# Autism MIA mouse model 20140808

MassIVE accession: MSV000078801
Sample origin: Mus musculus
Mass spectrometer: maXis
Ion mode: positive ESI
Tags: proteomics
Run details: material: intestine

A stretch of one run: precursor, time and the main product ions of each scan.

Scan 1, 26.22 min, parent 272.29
46.34|200
47.73|195
83.07|238
89.48|233
108.39|181
133.81|195
142.09|200
151.59|200
191.93|209
204.88|205
216.94|228
226.11|243
231.15|314
232.93|190
237.42|295
238.14|228
238.92|209
250.97|300
251.93|257
259.94|214
270.32|623
272.30|999

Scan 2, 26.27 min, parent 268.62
152.96|566
158.19|683
171.09|782
172.96|799
184.48|883
185.99|733
191.95|799
192.47|749
192.96|583
196.10|749
217.52|699
218.06|699
221.14|599
230.92|616
234.59|616
240.64|799
242.92|599
251.42|949
253.59|932
257.64|999
268.26|816
268.61|649

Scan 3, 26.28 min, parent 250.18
49.13|250
118.14|288
164.94|295
167.04|237
170.00|269
177.92|269
182.94|275
190.92|314
196.12|378
204.15|288
211.93|243
212.92|320
216.94|199
218.98|365
219.94|243
226.96|307
228.99|199
229.43|346
232.93|205
234.95|999
237.15|352
250.18|711

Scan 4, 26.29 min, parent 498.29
52.70|205
72.01|169
91.70|169
126.02|184
145.10|196
175.15|175
177.13|193
199.58|175
201.18|171
227.18|232
234.09|178
303.10|175
337.25|581
338.25|180
397.55|175
420.23|187
462.27|999
463.27|454
464.28|256
479.44|184
480.28|418
481.29|180

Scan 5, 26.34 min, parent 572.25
171.12|292
254.28|335
279.06|311
460.11|299
501.24|317
503.45|414
512.49|402
514.18|329
516.19|639
520.23|292
522.25|457
530.01|360
538.24|500
539.76|347
553.13|378
554.24|646
554.75|390
555.25|518
560.28|402
563.25|530
570.22|999
572.27|292

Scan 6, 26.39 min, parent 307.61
169.11|297
169.57|292
184.13|286
195.23|286
208.00|320
226.58|325
229.08|292
254.20|303
261.11|320
262.14|325
268.62|999
269.12|376
269.95|292
272.98|342
276.12|303
277.63|494
278.85|342
279.61|292
280.14|668
285.61|348
289.14|365
307.62|393

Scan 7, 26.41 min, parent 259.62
51.58|535
102.04|559
110.23|71
130.17|500
165.09|476
181.40|392
183.00|535
183.99|511
198.92|428
208.99|500
212.92|476
218.94|488
219.95|523
227.11|297
234.95|999
236.05|619
252.61|523
252.96|404
254.96|321

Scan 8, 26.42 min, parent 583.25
213.46|276
297.12|592
320.81|296
337.25|931
392.89|276
452.55|330
461.15|296
518.22|306
532.23|306
537.21|296
545.25|286
546.25|306
550.23|655
551.24|466
554.24|766
554.58|320
555.24|601
563.27|999
566.22|306
569.26|393
580.77|306
583.25|844

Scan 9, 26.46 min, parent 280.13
140.01|155
146.11|179
172.54|133
181.99|150
186.20|155
217.98|227
226.60|135
227.59|143
234.59|138
243.61|157
249.59|150
250.61|227
251.60|135
259.61|227
268.47|135
268.59|135
268.62|999
269.12|298
269.63|346
270.61|140
277.63|341
278.12|288

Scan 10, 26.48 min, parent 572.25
164.41|316
254.29|304
407.09|321
500.22|264
508.24|293
516.19|999
519.21|448
520.24|264
520.74|344
529.25|299
530.25|276
531.54|350
539.21|299
547.75|534
554.24|626
556.24|919
560.29|321
563.78|362
564.74|299
569.22|373
570.21|643
572.22|505

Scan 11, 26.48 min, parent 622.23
45.54|233
150.98|189
324.28|178
394.28|178
510.75|200
544.10|270
545.80|200
554.25|222
558.22|278
560.25|174
573.47|192
573.73|226
576.22|807
577.24|240
577.30|237
579.25|178
594.25|322
619.25|189
619.71|252
620.24|229
622.24|999
622.32|174

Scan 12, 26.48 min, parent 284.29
78.71|384
144.09|361
188.17|376
226.12|469
226.93|384
238.61|461
240.94|423
243.09|438
245.12|407
260.94|430
262.11|384
262.63|999
262.97|400
268.62|469
270.12|461
275.63|407
277.62|461
277.65|361
278.13|384
279.62|361
282.28|507
284.32|415

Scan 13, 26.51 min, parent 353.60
142.37|409
184.07|745
221.11|490
264.26|608
277.18|445
277.62|527
282.44|472
290.07|418
290.11|481
298.12|481
305.60|472
306.91|436
308.09|518
311.12|454
317.12|500
320.66|427
325.59|427
341.53|500
344.60|518
347.16|999
353.23|636
353.92|436

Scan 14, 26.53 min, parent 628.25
87.95|195
184.08|252
325.11|218
484.26|195
521.54|203
536.23|327
541.72|214
554.25|402
554.59|195
560.26|999
560.32|259
562.22|210
572.91|229
575.50|304
579.80|195
594.30|203
596.20|225
600.92|207
602.97|195
625.22|297
625.97|195
628.26|267

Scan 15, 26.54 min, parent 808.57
146.98|439
184.07|999
337.18|439
341.29|390
462.26|430
498.30|414
529.30|447
535.31|487
538.28|471
539.29|422
554.25|536
560.26|634
561.26|439
662.20|455
739.94|503
740.33|398
741.32|422
784.71|455
804.40|487
806.93|658
808.42|658
808.59|731

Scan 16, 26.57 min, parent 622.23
286.01|306
324.29|370
390.56|242
394.35|263
444.25|290
492.62|279
521.15|258
539.52|301
558.21|247
559.22|398
560.27|279
564.71|263
576.23|892
577.24|500
577.29|252
594.25|247
597.30|252
599.22|247
603.61|252
618.43|274
620.39|247
622.23|999

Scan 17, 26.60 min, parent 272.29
80.22|174
103.40|166
110.97|159
132.23|181
153.59|185
164.54|159
169.07|203
187.44|159
211.90|163
224.14|188
247.60|166
253.65|232
257.00|163
257.62|217
260.63|166
261.13|210
261.63|214
262.63|203
263.71|228
272.16|261
272.26|908
272.29|999

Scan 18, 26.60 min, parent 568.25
133.11|607
242.90|635
253.21|621
280.54|648
328.18|810
343.16|823
375.10|661
429.39|716
465.81|783
489.35|635
499.11|675
504.03|648
506.99|716
516.19|999
524.55|661
536.80|648
538.26|621
539.99|635
552.20|661
554.24|783
565.74|716
566.27|770

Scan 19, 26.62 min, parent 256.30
90.80|135
104.85|129
123.08|137
161.64|148
166.97|167
177.65|132
183.90|129
185.94|143
194.96|148
199.93|129
200.94|143
214.93|148
216.92|220
217.95|140
221.92|162
222.44|156
234.73|195
234.95|230
235.96|132
236.95|151
240.27|132
256.30|999

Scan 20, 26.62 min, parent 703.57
60.09|138
129.22|118
131.09|160
184.08|999
186.09|123
190.62|191
307.12|129
397.13|126
456.62|121
502.23|126
560.00|154
563.74|129
576.23|112
582.15|123
585.24|157
607.25|160
617.46|118
634.35|135
673.24|174
680.24|160
703.34|138
703.56|382

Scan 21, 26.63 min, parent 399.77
125.00|999
185.08|414
317.05|423
319.20|468
320.73|513
322.22|459
326.58|450
332.63|585
338.10|522
351.13|441
352.11|441
356.11|423
364.61|603
367.22|432
374.58|486
377.75|513
378.26|891
378.77|459
383.58|504
386.77|495
387.76|558
398.15|441

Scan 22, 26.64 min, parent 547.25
184.08|572
395.08|572
444.05|355
447.52|376
450.63|369
458.21|427
482.35|376
492.23|680
492.74|442
493.22|420
494.25|376
500.72|355
501.25|492
502.74|376
502.79|369
510.25|514
510.75|362
511.75|384
519.27|420
520.27|767
536.24|999
539.29|369

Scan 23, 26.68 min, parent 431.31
159.12|472
177.16|426
232.14|731
319.24|574
319.95|490
346.61|518
359.12|481
368.18|435
372.08|592
372.56|435
386.85|462
392.60|518
396.13|509
407.45|426
412.78|426
413.11|435
413.30|999
414.32|703
414.59|481
415.87|481
431.09|509
431.30|462

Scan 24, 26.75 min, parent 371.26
106.11|379
180.96|482
198.97|465
212.15|422
239.18|379
255.23|379
310.62|405
315.22|370
320.12|422
324.75|456
335.17|482
344.68|422
345.87|439
347.12|439
354.89|413
355.26|534
355.89|482
364.82|379
369.21|491
369.35|396
371.26|999
371.43|525

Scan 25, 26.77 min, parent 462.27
129.08|478
131.09|675
143.09|461
180.85|487
184.08|640
261.42|529
268.52|487
288.15|461
295.25|478
319.54|461
321.21|999
326.19|504
328.87|529
334.00|504
358.38|452
363.55|487
401.98|487
405.77|521
406.07|504
414.28|495
414.73|461
441.62|487

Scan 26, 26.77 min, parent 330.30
101.60|570
206.89|429
217.92|586
262.13|537
264.27|438
265.93|545
268.63|413
268.90|438
269.91|429
271.40|520
271.75|512
280.11|405
282.26|495
283.93|438
284.13|429
288.89|405
295.09|405
300.65|454
311.97|561
315.87|454
328.34|520
330.30|999

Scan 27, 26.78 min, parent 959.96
146.98|368
230.13|386
250.17|272
321.20|289
373.95|342
456.73|272
632.23|350
666.37|202
674.84|263
679.68|324
707.11|447
771.93|202
779.66|210
817.45|438
866.27|473
874.88|228
904.64|473
912.15|289
948.15|193
957.96|228
959.97|999
960.07|237

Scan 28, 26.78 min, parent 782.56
146.98|143
184.08|999
220.22|143
231.15|132
472.75|146
526.33|153
554.21|171
557.22|164
566.80|157
575.55|157
600.50|139
602.52|146
605.30|216
615.03|136
623.69|202
666.42|191
720.54|164
741.31|160
764.96|153
767.73|164
782.32|132
782.57|271

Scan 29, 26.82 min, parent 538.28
148.00|663
184.07|245
360.23|241
395.25|286
405.86|223
412.95|254
413.27|318
419.58|223
444.30|254
446.65|254
473.92|250
478.58|241
480.48|259
484.24|513
490.65|259
502.27|331
503.27|331
505.97|286
507.49|259
520.27|336
521.28|340
538.28|999

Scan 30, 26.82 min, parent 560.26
226.19|207
228.98|212
249.10|226
349.40|207
349.89|251
352.52|226
385.06|241
400.90|256
413.32|231
417.28|212
449.31|236
483.27|256
496.16|280
497.31|280
498.24|236
526.79|231
543.21|212
557.75|231
558.22|340
560.27|999
560.34|212
560.53|251
